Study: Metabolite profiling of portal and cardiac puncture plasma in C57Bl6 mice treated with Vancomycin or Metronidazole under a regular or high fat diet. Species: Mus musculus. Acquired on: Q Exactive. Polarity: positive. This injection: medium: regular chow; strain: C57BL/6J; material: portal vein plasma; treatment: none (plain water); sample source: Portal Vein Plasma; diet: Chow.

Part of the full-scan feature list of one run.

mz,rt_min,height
157.025,4.71,3.4e5
561.352,4.71,1.3e6
139.053,4.71,8.5e5
284.204,4.72,1.2e6
697.203,4.73,7.5e5
163.059,4.73,4.0e5
640.534,4.73,5.5e5
79.031,4.74,2.1e6
79.039,4.74,1.7e6
79.009,4.74,1.2e6
322.140,4.74,1.2e6
159.038,4.74,1.2e6
259.073,4.74,1.8e6
256.173,4.74,1.8e6
160.127,4.74,1.0e6
160.069,4.74,3.5e5
157.041,4.75,2.0e6
218.046,4.75,1.4e6
79.008,4.75,1.1e6
233.061,4.75,4.9e5
640.511,4.76,9.0e5
408.430,4.76,4.2e5
616.170,4.77,8.3e5
391.098,4.77,4.6e5
240.179,4.77,4.3e5
161.026,4.78,9.7e5
480.274,4.79,2.3e6
151.095,4.79,4.8e5
160.187,4.79,4.1e5
640.521,4.79,6.4e5
533.464,4.79,3.5e5
516.295,4.79,2.3e6
168.064,4.80,1.0e6
160.033,4.81,1.5e6
160.129,4.82,9.2e5
101.003,4.83,1.7e6
533.486,4.83,3.8e5
640.509,4.84,5.5e5
160.126,4.85,6.6e5
160.068,4.85,3.0e5
